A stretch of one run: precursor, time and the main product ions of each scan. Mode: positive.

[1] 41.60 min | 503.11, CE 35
221.00, 66 / 265.12, 47 / 267.04, 13 / 281.15, 999 / 298.63, 93 / 341.20, 109 / 347.13, 13 / 358.86, 20 / 389.12, 20 / 406.87, 38 / 409.13, 29 / 415.08, 348 / 417.63, 17 / 442.98, 35 / 443.97, 16 / 457.12, 36 / 458.64, 19 / 462.07, 34 / 466.87, 50 / 474.48, 14 / 475.26, 13 / 477.43, 17 / 483.00, 38 / 484.28, 138 / 485.05, 327 / 486.10, 38 / 493.40, 24 / 502.75, 36

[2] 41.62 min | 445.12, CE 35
276.99, 25 / 308.97, 27 / 329.14, 27 / 331.09, 53 / 338.35, 25 / 341.12, 283 / 343.11, 36 / 351.08, 56 / 356.90, 49 / 358.41, 69 / 359.27, 38 / 371.03, 37 / 373.51, 23 / 384.91, 23 / 386.07, 105 / 398.85, 88 / 400.73, 63 / 401.53, 80 / 408.97, 112 / 415.89, 31 / 417.15, 37 / 424.99, 72 / 426.50, 285 / 427.18, 495 / 428.62, 327 / 429.24, 999 / 436.02, 64 / 444.98, 60

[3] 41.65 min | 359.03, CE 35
213.07, 19 / 244.95, 33 / 246.05, 24 / 259.31, 21 / 264.95, 16 / 267.98, 62 / 269.05, 200 / 270.04, 190 / 271.23, 76 / 278.67, 23 / 285.77, 29 / 286.87, 41 / 287.97, 21 / 298.44, 21 / 299.39, 46 / 301.22, 18 / 302.14, 18 / 313.34, 29 / 314.85, 38 / 318.15, 30 / 323.05, 23 / 327.08, 108 / 339.22, 23 / 340.48, 220 / 341.10, 999 / 341.88, 51 / 342.82, 28 / 358.90, 92

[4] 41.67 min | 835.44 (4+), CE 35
379.75, 156 / 605.72, 149 / 661.54, 168 / 758.51, 587 / 759.46, 292 / 765.73, 886 / 780.23, 429 / 797.10, 174 / 803.14, 350 / 812.18, 155 / 816.45, 218 / 817.55, 486 / 818.56, 182 / 819.89, 575 / 822.37, 999 / 849.23, 156 / 855.50, 193 / 932.71, 175 / 951.38, 200 / 991.55, 193 / 1003.96, 153 / 1008.93, 637 / 1009.79, 159 / 1045.69, 279 / 1077.06, 155 / 1204.17, 294 / 1291.29, 210 / 1291.89, 383

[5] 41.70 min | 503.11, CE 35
221.12, 96 / 265.06, 39 / 281.09, 999 / 298.24, 40 / 298.95, 81 / 327.08, 31 / 341.08, 156 / 389.13, 36 / 406.98, 21 / 408.98, 38 / 415.06, 307 / 442.38, 19 / 443.33, 34 / 444.33, 30 / 445.12, 22 / 457.08, 33 / 458.31, 19 / 459.14, 46 / 461.10, 25 / 466.53, 27 / 467.27, 40 / 474.38, 21 / 482.54, 41 / 483.41, 26 / 484.30, 94 / 485.10, 305 / 486.17, 48 / 503.17, 24

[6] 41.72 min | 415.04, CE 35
297.08, 10 / 300.98, 29 / 320.92, 11 / 327.02, 999 / 344.69, 119 / 355.59, 10 / 368.84, 15 / 370.19, 16 / 371.07, 14 / 373.86, 17 / 379.00, 23 / 386.55, 10 / 394.79, 19 / 396.31, 60 / 397.08, 133 / 398.07, 19 / 399.17, 42 / 414.97, 15

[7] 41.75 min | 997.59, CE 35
373.28, 81 / 396.94, 407 / 468.10, 240 / 496.35, 999 / 502.71, 81 / 625.30, 810 / 639.47, 100 / 738.36, 224 / 785.92, 81 / 817.19, 85 / 845.63, 138 / 882.59, 144 / 883.39, 163 / 897.99, 120 / 922.37, 203 / 931.64, 130 / 933.36, 100 / 939.89, 82 / 952.59, 138 / 956.93, 194 / 959.01, 86 / 961.71, 171 / 965.58, 95 / 977.00, 125 / 978.22, 168 / 978.91, 462 / 979.83, 422 / 983.56, 195

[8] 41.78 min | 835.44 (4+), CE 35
379.79, 215 / 596.78, 200 / 605.64, 283 / 653.27, 251 / 714.63, 157 / 720.47, 204 / 758.39, 612 / 759.55, 734 / 765.40, 999 / 780.50, 503 / 788.37, 158 / 796.96, 240 / 803.20, 807 / 816.90, 724 / 817.65, 701 / 820.48, 182 / 821.66, 428 / 822.41, 669 / 823.26, 241 / 855.26, 247 / 932.50, 246 / 951.12, 153 / 1008.75, 574 / 1009.43, 599 / 1065.38, 197 / 1282.43, 162 / 1291.09, 304 / 1291.85, 164

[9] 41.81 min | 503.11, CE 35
221.15, 85 / 249.03, 37 / 265.05, 43 / 281.13, 999 / 298.73, 118 / 341.14, 112 / 357.74, 19 / 359.04, 17 / 389.31, 17 / 408.30, 26 / 408.93, 24 / 415.09, 296 / 443.00, 39 / 443.86, 35 / 445.04, 36 / 447.23, 19 / 457.33, 38 / 459.06, 48 / 461.14, 26 / 465.15, 19 / 466.33, 31 / 467.08, 32 / 483.20, 55 / 484.29, 143 / 485.08, 301 / 486.31, 16 / 493.47, 19 / 494.57, 20

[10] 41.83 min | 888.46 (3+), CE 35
601.64, 150 / 714.50, 109 / 758.60, 159 / 795.48, 127 / 827.72, 145 / 836.86, 268 / 845.34, 137 / 854.25, 112 / 856.88, 115 / 869.79, 104 / 870.69, 273 / 871.33, 138 / 876.91, 396 / 932.64, 130 / 951.15, 288 / 951.93, 342 / 1008.88, 999 / 1009.73, 260 / 1045.71, 91 / 1065.52, 798 / 1066.39, 228 / 1107.32, 210 / 1116.02, 408 / 1172.79, 173 / 1173.72, 181 / 1201.23, 121 / 1201.95, 136 / 1259.55, 98

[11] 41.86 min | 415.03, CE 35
301.02, 19 / 321.06, 15 / 327.02, 999 / 344.07, 16 / 344.81, 96 / 356.04, 20 / 369.99, 11 / 370.93, 14 / 386.50, 12 / 395.09, 18 / 396.26, 64 / 397.06, 164 / 398.00, 15 / 399.14, 59 / 414.90, 12

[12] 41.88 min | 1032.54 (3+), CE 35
515.33, 128 / 836.49, 173 / 869.17, 131 / 885.67, 199 / 907.00, 117 / 945.55, 155 / 953.66, 155 / 967.25, 220 / 980.79, 185 / 982.51, 199 / 983.57, 166 / 985.73, 231 / 1013.20, 742 / 1014.28, 390 / 1014.92, 167 / 1015.62, 178 / 1016.55, 615 / 1103.01, 161 / 1134.15, 137 / 1136.82, 117 / 1161.96, 369 / 1175.41, 120 / 1204.20, 183 / 1247.24, 244 / 1282.01, 152 / 1288.89, 146 / 1291.07, 999 / 1324.06, 213

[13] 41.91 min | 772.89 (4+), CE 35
338.23, 277 / 409.26, 150 / 522.40, 160 / 685.41, 114 / 695.25, 137 / 701.30, 122 / 728.27, 66 / 734.37, 229 / 742.47, 271 / 802.38, 85 / 850.62, 109 / 856.67, 188 / 871.54, 329 / 872.66, 67 / 882.57, 79 / 888.42, 119 / 894.50, 334 / 912.22, 486 / 918.12, 999 / 966.05, 123 / 966.69, 80 / 1051.41, 198 / 1060.41, 251 / 1109.95, 282 / 1160.21, 70 / 1202.66, 105 / 1203.41, 229 / 1284.90, 79

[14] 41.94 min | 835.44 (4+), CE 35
379.95, 195 / 605.89, 208 / 658.43, 218 / 661.75, 162 / 720.13, 247 / 758.50, 609 / 759.55, 571 / 765.67, 995 / 779.92, 287 / 780.78, 299 / 803.36, 339 / 816.23, 163 / 817.55, 906 / 819.60, 150 / 820.46, 162 / 822.34, 999 / 855.31, 243 / 882.37, 143 / 932.59, 274 / 951.38, 165 / 1008.91, 365 / 1009.90, 160 / 1026.90, 180 / 1045.78, 256 / 1065.22, 160 / 1282.43, 207 / 1290.95, 237 / 1291.88, 240

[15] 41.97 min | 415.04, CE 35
301.07, 13 / 302.46, 12 / 320.89, 21 / 327.05, 999 / 344.39, 58 / 345.02, 56 / 355.04, 10 / 355.93, 18 / 368.89, 11 / 370.39, 14 / 371.15, 16 / 374.23, 15 / 378.81, 18 / 386.31, 10 / 387.40, 12 / 395.19, 15 / 396.49, 74 / 397.20, 115 / 398.13, 26 / 399.15, 35 / 414.83, 16

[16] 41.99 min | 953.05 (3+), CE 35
838.87, 438 / 859.27, 270 / 870.46, 235 / 883.17, 394 / 892.27, 469 / 893.19, 279 / 901.60, 551 / 902.77, 395 / 916.82, 247 / 917.51, 219 / 920.88, 413 / 931.91, 506 / 934.92, 999 / 935.75, 279 / 940.31, 299 / 1000.13, 331 / 1000.96, 218 / 1035.47, 227 / 1036.17, 905 / 1045.01, 869 / 1046.03, 475 / 1085.87, 300 / 1095.35, 396 / 1174.88, 471 / 1218.12, 281 / 1261.69, 307 / 1296.22, 334 / 1305.47, 556

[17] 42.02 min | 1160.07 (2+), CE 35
742.42, 278 / 743.56, 166 / 871.62, 301 / 881.63, 104 / 899.55, 383 / 900.57, 101 / 970.95, 117 / 980.53, 179 / 998.58, 509 / 999.74, 173 / 1071.65, 138 / 1117.03, 319 / 1142.13, 192 / 1142.89, 152 / 1321.16, 113 / 1321.82, 999 / 1322.78, 474 / 1420.87, 482 / 1421.88, 172 / 1448.81, 112 / 1557.37, 147 / 1558.00, 814 / 1559.05, 313 / 1577.75, 139 / 1578.69, 127 / 1671.17, 164 / 1742.16, 212 / 1743.07, 156

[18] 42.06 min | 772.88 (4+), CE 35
338.24, 249 / 409.31, 129 / 522.44, 139 / 685.58, 84 / 695.23, 85 / 701.29, 52 / 734.37, 258 / 742.51, 268 / 743.52, 56 / 755.00, 69 / 850.72, 164 / 856.68, 130 / 871.55, 258 / 872.52, 56 / 888.49, 128 / 894.47, 260 / 912.15, 423 / 918.15, 999 / 966.09, 155 / 966.73, 125 / 1051.33, 269 / 1060.37, 168 / 1109.82, 217 / 1160.40, 89 / 1174.42, 79 / 1202.90, 223 / 1284.30, 118 / 1285.01, 75

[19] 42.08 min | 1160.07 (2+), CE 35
742.56, 299 / 743.53, 152 / 871.74, 177 / 881.50, 89 / 899.55, 243 / 970.70, 107 / 998.60, 460 / 1062.16, 142 / 1079.39, 188 / 1102.74, 126 / 1103.49, 90 / 1116.66, 119 / 1129.21, 88 / 1138.10, 102 / 1141.74, 119 / 1142.59, 563 / 1321.72, 999 / 1322.77, 461 / 1420.77, 366 / 1421.90, 225 / 1557.78, 672 / 1559.02, 296 / 1577.77, 187 / 1671.11, 128 / 1742.05, 130 / 1798.02, 87 / 1911.91, 110 / 1981.94, 96

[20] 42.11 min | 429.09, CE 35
208.97, 22 / 319.01, 67 / 341.15, 999 / 357.85, 23 / 358.58, 103 / 370.00, 11 / 392.96, 12 / 410.42, 53 / 411.15, 65

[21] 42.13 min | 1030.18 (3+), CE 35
742.54, 288 / 770.48, 472 / 835.22, 360 / 835.99, 220 / 870.95, 251 / 884.74, 387 / 934.83, 187 / 938.44, 208 / 966.60, 186 / 970.64, 333 / 971.52, 217 / 997.70, 207 / 1003.41, 256 / 1009.93, 269 / 1012.51, 310 / 1071.69, 201 / 1073.25, 186 / 1158.79, 283 / 1160.17, 885 / 1160.91, 308 / 1175.00, 286 / 1285.37, 238 / 1321.75, 999 / 1322.76, 700 / 1377.50, 198 / 1379.95, 313 / 1421.10, 402 / 1531.72, 247

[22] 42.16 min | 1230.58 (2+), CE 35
381.28, 200 / 504.26, 410 / 632.15, 291 / 728.74, 194 / 877.57, 567 / 937.36, 190 / 953.81, 203 / 1033.64, 317 / 1099.14, 197 / 1119.34, 278 / 1150.20, 354 / 1154.09, 473 / 1184.88, 346 / 1201.20, 222 / 1212.72, 987 / 1213.76, 999 / 1215.11, 318 / 1399.57, 238 / 1427.71, 288 / 1502.21, 215 / 1551.63, 372 / 1583.09, 369 / 1583.84, 435 / 1672.91, 189 / 1794.03, 372 / 1873.66, 250 / 1957.02, 968 / 1958.17, 934

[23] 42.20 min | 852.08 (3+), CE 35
349.20, 85 / 417.25, 25 / 445.15, 26 / 633.64, 128 / 719.24, 27 / 735.71, 183 / 736.53, 28 / 779.27, 359 / 785.41, 281 / 828.46, 92 / 829.15, 91 / 833.34, 42 / 834.56, 132 / 840.70, 58 / 910.35, 210 / 981.71, 50 / 990.20, 228 / 990.93, 79 / 1038.81, 83 / 1047.41, 999 / 1094.92, 43 / 1103.93, 598 / 1104.78, 62 / 1128.55, 60 / 1177.23, 208 / 1177.94, 187 / 1239.97, 38 / 1272.60, 25

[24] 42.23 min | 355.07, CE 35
267.04, 999 / 269.01, 13 / 284.97, 162 / 336.33, 19 / 337.08, 36 / 339.13, 38

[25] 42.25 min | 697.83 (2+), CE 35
214.00, 299 / 295.21, 144 / 322.45, 194 / 450.46, 396 / 557.25, 136 / 578.46, 598 / 579.61, 124 / 583.76, 169 / 623.63, 120 / 624.49, 143 / 638.95, 156 / 666.20, 330 / 670.19, 189 / 678.23, 155 / 679.41, 186 / 680.08, 495 / 681.22, 325 / 682.27, 124 / 689.37, 118 / 725.56, 696 / 726.65, 242 / 817.51, 126 / 838.51, 276 / 953.69, 278 / 954.67, 144 / 1073.43, 119 / 1100.63, 999 / 1101.77, 797

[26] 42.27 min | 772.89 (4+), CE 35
338.24, 365 / 409.29, 242 / 522.37, 188 / 658.65, 232 / 695.08, 270 / 701.18, 338 / 711.73, 127 / 726.79, 173 / 734.22, 243 / 735.00, 136 / 740.07, 153 / 742.53, 206 / 743.66, 116 / 754.05, 177 / 754.98, 730 / 850.43, 111 / 856.73, 258 / 871.65, 339 / 894.38, 276 / 911.90, 336 / 912.52, 129 / 918.08, 999 / 966.35, 245 / 1051.07, 244 / 1060.14, 177 / 1109.91, 251 / 1202.76, 463 / 1284.49, 190

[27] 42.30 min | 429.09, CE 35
208.99, 14 / 319.08, 46 / 341.04, 999 / 357.29, 15 / 358.09, 29 / 358.72, 92 / 369.90, 12 / 382.63, 11 / 385.12, 14 / 387.73, 13 / 393.05, 12 / 401.09, 10 / 410.10, 33 / 411.03, 97

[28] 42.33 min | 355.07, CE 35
267.05, 999 / 269.01, 18 / 284.38, 18 / 285.07, 149 / 336.95, 61 / 339.20, 41

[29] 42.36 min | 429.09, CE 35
208.97, 11 / 318.95, 75 / 341.06, 999 / 356.88, 15 / 358.70, 119 / 383.14, 12 / 400.35, 10 / 410.33, 51 / 411.06, 63

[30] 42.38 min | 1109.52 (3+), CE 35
571.58, 175 / 572.74, 117 / 654.39, 93 / 658.52, 271 / 787.87, 75 / 836.93, 210 / 837.59, 93 / 919.27, 105 / 945.92, 274 / 1010.64, 255 / 1083.49, 74 / 1091.86, 307 / 1092.69, 188 / 1144.73, 999 / 1145.71, 352 / 1307.82, 324 / 1308.86, 109 / 1335.18, 155 / 1335.95, 207 / 1378.90, 181 / 1391.59, 267 / 1392.68, 125 / 1490.79, 532 / 1491.81, 226 / 1561.87, 78 / 1690.70, 433 / 1691.83, 241 / 1819.80, 107

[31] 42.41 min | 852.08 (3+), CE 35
349.25, 110 / 699.22, 120 / 715.87, 110 / 733.90, 139 / 735.62, 117 / 736.38, 137 / 779.07, 250 / 779.67, 469 / 785.30, 432 / 785.99, 145 / 792.52, 157 / 808.93, 116 / 815.86, 216 / 828.77, 177 / 829.52, 166 / 833.97, 381 / 834.68, 189 / 837.02, 133 / 840.50, 230 / 894.75, 307 / 964.32, 134 / 990.45, 366 / 1047.11, 919 / 1047.78, 999 / 1091.78, 147 / 1103.92, 995 / 1104.86, 174 / 1177.28, 323

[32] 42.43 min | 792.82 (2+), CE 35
615.87, 148 / 626.27, 159 / 629.38, 143 / 632.24, 168 / 657.44, 235 / 673.97, 191 / 677.92, 193 / 679.45, 189 / 705.58, 193 / 709.20, 176 / 717.67, 162 / 721.94, 249 / 732.79, 138 / 738.62, 161 / 747.43, 270 / 748.85, 280 / 756.35, 489 / 768.69, 147 / 771.36, 176 / 772.22, 162 / 773.39, 288 / 774.26, 999 / 775.10, 545 / 783.80, 186 / 858.64, 140 / 876.41, 314 / 877.70, 300 / 1046.67, 190

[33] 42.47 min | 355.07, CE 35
267.01, 999 / 269.05, 18 / 284.93, 163 / 336.29, 10 / 337.16, 55 / 339.18, 50

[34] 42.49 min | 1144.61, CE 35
470.21, 143 / 539.13, 233 / 554.34, 165 / 571.34, 159 / 574.34, 193 / 654.29, 126 / 735.70, 195 / 770.52, 156 / 953.24, 144 / 978.09, 113 / 988.00, 138 / 1003.77, 132 / 1040.62, 118 / 1054.79, 152 / 1086.71, 254 / 1100.72, 301 / 1106.36, 135 / 1108.85, 139 / 1110.06, 121 / 1111.24, 146 / 1113.86, 301 / 1114.75, 531 / 1117.23, 190 / 1118.18, 117 / 1121.62, 214 / 1124.13, 241 / 1126.48, 999 / 1127.65, 788

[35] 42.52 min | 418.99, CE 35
302.92, 34 / 305.20, 48 / 325.04, 145 / 328.02, 85 / 328.96, 119 / 330.01, 294 / 331.00, 66 / 346.77, 63 / 356.96, 71 / 359.12, 145 / 360.07, 65 / 361.19, 72 / 373.07, 62 / 374.49, 59 / 375.46, 53 / 377.72, 108 / 381.34, 34 / 382.42, 54 / 383.11, 84 / 384.89, 38 / 390.51, 82 / 398.34, 35 / 399.02, 47 / 400.23, 427 / 401.03, 999 / 401.85, 73 / 403.07, 88 / 419.09, 83

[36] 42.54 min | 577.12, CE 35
221.15, 162 / 266.84, 50 / 281.15, 141 / 355.23, 256 / 404.09, 53 / 415.15, 170 / 441.19, 84 / 463.05, 190 / 483.01, 121 / 491.75, 62 / 513.07, 68 / 516.21, 44 / 516.90, 46 / 517.90, 201 / 519.10, 94 / 530.92, 95 / 533.29, 168 / 534.38, 52 / 535.72, 47 / 540.98, 271 / 542.89, 50 / 549.89, 44 / 556.33, 44 / 557.03, 140 / 558.73, 999 / 559.39, 342 / 560.20, 102 / 567.97, 58

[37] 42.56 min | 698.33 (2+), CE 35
295.00, 124 / 557.07, 114 / 578.51, 247 / 579.54, 103 / 583.92, 197 / 611.95, 123 / 624.22, 244 / 638.78, 399 / 651.83, 294 / 654.10, 183 / 658.55, 154 / 660.08, 143 / 662.00, 404 / 666.50, 108 / 669.99, 128 / 679.11, 273 / 680.01, 999 / 681.05, 148 / 685.77, 108 / 689.36, 107 / 725.60, 384 / 817.34, 110 / 838.66, 178 / 954.08, 98 / 954.79, 148 / 1085.85, 98 / 1100.64, 723 / 1101.89, 313

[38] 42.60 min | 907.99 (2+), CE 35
560.15, 72 / 647.27, 78 / 673.35, 91 / 699.45, 56 / 742.31, 70 / 760.39, 301 / 778.60, 85 / 779.70, 65 / 861.66, 80 / 865.32, 54 / 869.99, 108 / 872.03, 54 / 881.81, 48 / 884.33, 58 / 888.06, 61 / 889.74, 173 / 890.60, 148 / 896.36, 86 / 970.58, 77 / 1002.95, 54 / 1032.39, 49 / 1037.59, 999 / 1038.61, 252 / 1150.64, 107 / 1237.73, 54 / 1238.95, 52 / 1283.10, 51 / 1324.88, 48

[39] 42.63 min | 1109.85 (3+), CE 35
654.64, 257 / 765.14, 183 / 830.86, 192 / 938.66, 170 / 957.29, 165 / 1010.58, 234 / 1042.44, 168 / 1045.91, 180 / 1056.17, 180 / 1062.96, 237 / 1069.77, 171 / 1076.41, 259 / 1078.68, 711 / 1091.58, 999 / 1092.36, 565 / 1144.76, 346 / 1188.03, 303 / 1191.87, 251 / 1194.74, 256 / 1198.34, 428 / 1199.04, 529 / 1211.86, 547 / 1236.44, 238 / 1261.61, 170 / 1295.46, 213 / 1421.72, 210 / 1490.70, 212 / 1691.02, 408

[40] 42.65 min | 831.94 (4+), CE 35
585.01, 261 / 596.78, 245 / 597.50, 264 / 605.67, 291 / 639.31, 256 / 651.20, 216 / 663.21, 270 / 717.63, 219 / 733.40, 214 / 758.55, 435 / 760.15, 250 / 771.90, 262 / 773.06, 358 / 780.50, 246 / 795.95, 315 / 811.97, 342 / 813.28, 999 / 813.94, 806 / 816.59, 219 / 818.18, 725 / 856.49, 308 / 873.77, 263 / 881.84, 218 / 944.26, 369 / 948.13, 216 / 1001.73, 370 / 1069.29, 258 / 1284.07, 274

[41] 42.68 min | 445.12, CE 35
273.62, 22 / 313.25, 19 / 330.78, 34 / 340.97, 181 / 347.09, 23 / 350.99, 59 / 352.02, 22 / 356.82, 25 / 358.05, 34 / 358.89, 31 / 369.27, 22 / 382.38, 17 / 385.09, 37 / 386.00, 35 / 386.89, 26 / 389.15, 21 / 399.05, 56 / 401.02, 71 / 403.95, 26 / 406.89, 37 / 409.07, 53 / 416.67, 18 / 417.48, 22 / 425.06, 99 / 426.28, 68 / 427.01, 456 / 428.40, 214 / 429.12, 999

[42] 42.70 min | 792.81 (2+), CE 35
515.15, 222 / 610.57, 230 / 656.27, 215 / 678.30, 670 / 696.41, 284 / 721.98, 266 / 728.22, 230 / 729.39, 322 / 734.08, 247 / 735.31, 466 / 737.89, 287 / 744.00, 280 / 745.96, 510 / 746.80, 435 / 747.71, 344 / 755.93, 323 / 761.45, 246 / 770.26, 499 / 771.86, 443 / 773.37, 466 / 774.39, 999 / 775.34, 977 / 777.07, 233 / 779.85, 290 / 782.82, 429 / 876.62, 296 / 877.60, 285 / 1046.86, 216

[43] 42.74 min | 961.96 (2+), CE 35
551.28, 71 / 666.41, 72 / 778.50, 68 / 789.68, 53 / 803.72, 58 / 831.38, 52 / 832.19, 55 / 837.81, 85 / 838.59, 61 / 841.00, 89 / 847.18, 113 / 888.33, 69 / 888.96, 89 / 889.78, 76 / 893.49, 140 / 894.83, 100 / 896.83, 223 / 897.61, 173 / 903.44, 73 / 904.24, 55 / 905.72, 220 / 936.10, 137 / 939.61, 270 / 944.25, 491 / 945.12, 999 / 948.03, 153 / 948.68, 74 / 1120.60, 50

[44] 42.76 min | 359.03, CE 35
229.22, 12 / 244.63, 15 / 265.07, 19 / 266.92, 14 / 268.05, 47 / 269.02, 121 / 270.07, 172 / 271.09, 51 / 285.62, 12 / 286.93, 24 / 288.11, 28 / 289.04, 12 / 299.14, 34 / 301.07, 23 / 313.24, 23 / 315.19, 45 / 317.46, 32 / 323.20, 31 / 324.23, 13 / 327.02, 74 / 330.50, 17 / 331.20, 21 / 339.08, 21 / 340.39, 161 / 341.09, 999 / 342.29, 28 / 343.07, 15 / 358.95, 62

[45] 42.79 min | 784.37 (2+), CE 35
334.01, 155 / 425.33, 378 / 447.09, 152 / 554.36, 511 / 691.49, 273 / 717.48, 909 / 718.49, 167 / 720.33, 237 / 738.31, 193 / 766.51, 222 / 830.51, 528 / 831.49, 140 / 833.53, 224 / 851.47, 357 / 852.55, 123 / 977.66, 358 / 978.75, 147 / 1014.61, 297 / 1064.67, 341 / 1103.67, 207 / 1104.61, 129 / 1121.70, 999 / 1122.79, 436 / 1143.50, 189 / 1144.60, 112 / 1234.72, 274 / 1306.61, 215 / 1393.54, 160

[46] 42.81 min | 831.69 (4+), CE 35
594.64, 171 / 758.61, 457 / 760.89, 210 / 766.65, 258 / 772.98, 392 / 778.12, 191 / 780.21, 210 / 781.34, 173 / 785.78, 285 / 788.47, 161 / 810.73, 193 / 812.97, 310 / 813.64, 999 / 814.36, 699 / 815.42, 252 / 816.28, 372 / 818.44, 548 / 819.19, 540 / 821.13, 226 / 874.17, 280 / 881.87, 216 / 1001.88, 738 / 1058.58, 296 / 1060.51, 165 / 1069.79, 382 / 1109.22, 208 / 1240.47, 352 / 1275.21, 305

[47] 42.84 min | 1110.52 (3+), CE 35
571.49, 289 / 836.78, 475 / 932.45, 200 / 938.64, 193 / 945.93, 177 / 974.81, 187 / 1003.31, 175 / 1011.48, 214 / 1091.77, 999 / 1092.70, 515 / 1144.77, 842 / 1145.78, 249 / 1197.08, 207 / 1199.01, 314 / 1265.28, 202 / 1307.69, 303 / 1378.69, 175 / 1379.74, 219 / 1391.57, 179 / 1392.81, 245 / 1424.66, 208 / 1431.59, 213 / 1477.55, 224 / 1490.77, 453 / 1491.72, 243 / 1493.01, 194 / 1691.79, 404 / 1819.46, 252

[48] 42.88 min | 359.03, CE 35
218.30, 17 / 229.84, 18 / 245.13, 35 / 268.03, 130 / 269.07, 109 / 270.12, 213 / 271.18, 59 / 279.04, 20 / 285.20, 18 / 286.54, 24 / 287.20, 28 / 288.01, 33 / 296.05, 21 / 299.19, 40 / 300.99, 37 / 313.15, 46 / 315.06, 38 / 316.24, 17 / 317.95, 63 / 326.96, 104 / 330.56, 17 / 331.45, 15 / 339.01, 27 / 340.45, 191 / 341.08, 999 / 342.17, 40 / 342.99, 21 / 358.87, 89

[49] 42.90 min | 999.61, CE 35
341.71, 63 / 342.32, 98 / 413.18, 224 / 458.47, 64 / 542.21, 771 / 605.13, 30 / 613.34, 26 / 625.29, 33 / 640.70, 150 / 641.35, 999 / 753.66, 39 / 754.44, 363 / 892.23, 42 / 932.62, 45 / 934.09, 44 / 936.42, 34 / 944.93, 28 / 946.28, 26 / 946.91, 39 / 954.43, 30 / 965.63, 28 / 968.36, 39 / 969.17, 32 / 980.77, 61 / 981.75, 107 / 982.89, 52 / 984.84, 30 / 988.12, 28

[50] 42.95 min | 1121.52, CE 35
425.52, 392 / 700.56, 278 / 959.28, 169 / 998.36, 158 / 1006.77, 251 / 1027.05, 240 / 1032.81, 248 / 1035.62, 145 / 1040.67, 193 / 1051.05, 201 / 1056.56, 237 / 1061.15, 298 / 1063.29, 180 / 1072.66, 183 / 1073.63, 332 / 1079.42, 213 / 1085.19, 847 / 1086.94, 275 / 1088.04, 273 / 1094.30, 439 / 1095.56, 333 / 1096.78, 246 / 1098.96, 382 / 1099.95, 639 / 1102.78, 911 / 1103.70, 999 / 1104.65, 292 / 1106.04, 146

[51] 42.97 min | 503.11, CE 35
221.07, 123 / 265.03, 22 / 281.08, 999 / 298.67, 86 / 326.89, 33 / 341.22, 175 / 357.97, 23 / 373.34, 20 / 387.73, 27 / 388.94, 29 / 409.02, 30 / 415.11, 373 / 440.14, 22 / 441.03, 23 / 442.97, 20 / 444.02, 27 / 449.00, 20 / 457.11, 24 / 458.21, 28 / 459.03, 34 / 462.26, 20 / 466.98, 61 / 475.33, 25 / 482.71, 62 / 484.48, 156 / 485.16, 262 / 486.24, 36 / 503.10, 45

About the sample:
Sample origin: Homo sapiens
Mass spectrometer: Thermo LTQ XL
Material: sweat
Treatment: exercise on treadmill
Fraction: gel slice N
Method: gel loaded with 2ug_Protein
Run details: chromatography: Reversed phase; Easy-Spray PepMap 50µm x 150µm, 100Å, 2µm
Dataset: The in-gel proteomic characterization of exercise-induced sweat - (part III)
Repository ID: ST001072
